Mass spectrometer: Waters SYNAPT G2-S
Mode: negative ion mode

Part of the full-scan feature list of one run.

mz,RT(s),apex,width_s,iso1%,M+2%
283.191,1064,6.0e2,274,-,-
1059.738,1064,6.0e2,116,-,-
241.147,1064,5.7e2,271,-,-
839.419,1064,5.0e2,125,-,-
194.089,1064,5.0e2,370,-,-
507.122,1064,5.0e2,203,-,-
243.199,1064,3.5e2,232,-,-
381.363,1064,3.4e2,90,-,-
1062.906,1068,6.0e2,11,-,-
367.349,1068,4.1e2,93,-,-
1060.893,1068,4.1e2,23,-,-
287.222,1068,3.0e2,43,-,-
166.107,1071,7.4e2,414,-,-
344.129,1071,5.1e2,306,-,-
716.428,1071,3.9e2,41,-,-
327.251,1071,3.6e2,247,-,-
1088.919,1071,3.4e2,26,-,-
249.153,1075,6.9e2,361,-,-
1060.741,1075,5.5e2,105,-,-
371.234,1075,4.9e2,370,-,-
171.056,1075,3.6e2,282,-,-
341.200,1075,3.3e2,58,-,-
311.147,1075,3.0e2,17,-,-
1101.779,1078,9.2e2,128,99,64
170.953,1078,6.5e2,235,-,-
136.902,1078,5.3e2,274,-,-
151.049,1078,3.8e2,113,-,-
411.370,1078,3.5e2,23,-,-
270.209,1081,5.0e2,364,-,-
200.865,1081,5.0e2,216,-,-
297.018,1081,4.4e2,261,-,-
227.169,1081,3.8e2,289,-,-
1091.936,1081,3.7e2,18,-,-
295.949,1084,7.7e2,192,-,-
129.986,1084,5.2e2,277,-,-
377.149,1084,3.4e2,104,-,-
1061.741,1084,3.3e2,87,-,-
329.928,1084,3.2e2,87,-,-
519.345,1084,3.0e2,73,-,-
195.033,1084,3.0e2,174,-,-
1104.784,1084,2.9e2,84,-,-
295.226,1087,5.5e2,361,-,-
193.095,1087,3.7e2,324,-,-
172.950,1087,3.2e2,93,-,-
181.008,1087,3.0e2,32,-,-
379.146,1090,6.5e2,367,-,-
411.308,1090,4.8e2,149,-,-
295.181,1090,3.6e2,84,-,-
199.104,1090,3.5e2,49,-,-
307.154,1093,7.5e2,373,-,-
292.948,1093,4.7e2,159,-,-
695.498,1093,4.4e2,160,-,-
505.123,1093,3.4e2,177,-,-
291.078,1093,3.4e2,145,-,-
263.166,1096,5.8e2,251,-,-
180.998,1096,5.6e2,352,-,-
487.281,1096,4.0e2,84,-,-
666.015,1096,3.4e2,183,-,-
659.359,1096,3.1e2,72,-,-
379.258,1099,1.2e3,239,-,-
173.090,1099,4.6e2,267,-,-
508.122,1099,4.4e2,206,-,-
249.980,1099,3.4e2,58,-,-
250.148,1104,4.9e2,254,-,-
640.584,1104,4.2e2,131,-,-
349.197,1104,4.2e2,309,-,-
228.165,1104,3.8e2,133,-,-
509.121,1107,6.5e2,200,-,-
511.122,1107,4.0e2,139,-,-
229.148,1107,3.7e2,151,-,-
298.885,1107,3.3e2,181,-,-
425.348,1107,3.0e2,87,-,-
295.177,1110,4.8e2,119,-,-
333.129,1113,6.7e2,286,-,-
162.028,1113,4.1e2,306,-,-
265.149,1116,7.7e3,437,-,-
369.292,1116,4.5e2,69,-,-
186.121,1116,3.5e2,293,-,-
242.179,1119,1.6e3,355,25,-
381.221,1119,5.5e2,423,-,-
230.991,1119,4.2e2,353,-,-
325.160,1119,4.0e2,41,-,-
503.295,1119,3.2e2,92,-,-
211.139,1119,3.0e2,43,-,-
376.893,1122,3.4e2,127,-,-
223.103,1122,3.1e2,58,-,-
92.940,1122,2.9e2,101,-,-
134.905,1128,1.4e3,270,-,-
143.998,1128,4.0e2,236,-,-
395.236,1128,3.6e2,35,-,-
476.136,1128,3.0e2,29,-,-
568.806,1128,3.0e2,37,78,-
353.193,1133,8.5e2,373,-,-
229.094,1133,6.4e2,273,-,-
228.907,1133,5.3e2,162,-,-
276.961,1133,3.9e2,197,-,-
506.123,1133,3.9e2,195,-,-
517.167,1133,3.0e2,67,-,-
219.107,1136,6.2e2,294,-,-
267.146,1136,4.4e2,373,-,-
248.168,1136,3.7e2,156,-,-
230.904,1136,3.5e2,157,-,-
610.523,1136,3.4e2,116,-,-
223.138,1136,3.3e2,46,-,-
367.204,1136,3.0e2,64,-,-
311.147,1136,2.9e2,29,-,-
296.888,1139,5.3e2,171,-,-
485.325,1139,3.7e2,157,-,-
239.069,1139,3.2e2,84,-,-
157.910,1142,3.4e2,152,-,-
364.868,1142,3.2e2,104,-,-
415.055,1145,5.3e2,87,-,-
212.916,1145,4.9e2,174,-,-
477.136,1145,3.6e2,125,-,-
178.867,1145,3.0e2,47,-,-
308.913,1148,5.6e2,110,-,-
180.866,1148,3.2e2,47,-,-
640.410,1148,2.9e2,105,-,-
139.017,1151,2.7e3,370,-,-
159.903,1151,1.6e3,93,-,-
161.902,1151,8.4e2,151,-,-
950.595,1151,6.4e2,215,-,-
351.213,1151,3.3e2,23,-,-
201.947,1154,1.9e3,87,-,-
198.948,1154,1.5e3,107,-,-
200.946,1154,1.0e3,78,-,-
164.903,1154,8.6e2,104,-,-
249.034,1154,3.7e2,87,-,-
204.947,1157,2.7e3,90,-,-
202.946,1157,1.9e3,107,-,-
238.935,1157,1.7e3,191,-,-
160.902,1157,1.6e3,133,-,-
156.904,1157,1.6e3,98,-,-
206.948,1157,1.2e3,75,-,-
203.947,1157,1.1e3,78,-,-
102.968,1157,1.0e3,194,-,-
374.896,1157,1.0e3,35,-,-
207.145,1157,9.0e2,297,-,-
442.876,1157,6.4e2,130,-,-
510.855,1157,5.7e2,104,-,-
240.932,1157,5.5e2,90,-,-
526.827,1157,4.5e2,20,-,-
104.965,1157,4.1e2,203,-,-
714.792,1157,3.4e2,20,-,-
207.000,1157,3.4e2,133,-,-
367.897,1157,3.4e2,180,-,-
646.814,1157,3.0e2,52,-,-
248.963,1162,9.0e3,216,5,-
316.943,1162,5.7e3,17,7,-
180.981,1162,4.0e3,20,-,-
384.924,1162,2.8e3,20,-,-
452.903,1162,2.0e3,20,-,-
306.916,1162,1.4e3,187,-,-
520.883,1162,1.3e3,20,-,-
231.935,1162,8.8e2,280,-,-
468.875,1162,6.8e2,17,-,-
604.834,1162,6.7e2,17,-,-
578.835,1162,4.9e2,32,-,-
656.841,1162,4.8e2,17,-,-
299.916,1162,3.2e2,72,-,-
112.997,1165,9.4e3,251,3,11
157.021,1165,9.8e2,20,-,-
378.907,1165,8.2e2,23,-,-
536.854,1165,6.4e2,17,-,-
588.861,1165,5.8e2,35,-,-
332.915,1165,5.6e2,17,-,-
292.985,1165,5.4e2,61,-,-
400.896,1165,4.8e2,17,-,-
446.887,1165,4.8e2,20,-,-
362.931,1165,4.7e2,12,-,-
360.965,1165,4.1e2,251,-,-
264.935,1165,4.0e2,29,-,-
242.946,1168,1.6e3,20,-,-
310.926,1168,1.1e3,20,-,-
226.970,1168,9.2e2,20,-,-
186.937,1168,4.0e2,20,-,-
254.918,1168,3.6e2,18,-,-
129.051,1168,3.4e2,15,-,-
173.038,1171,6.8e2,21,-,-
130.994,1174,5.0e2,21,-,-
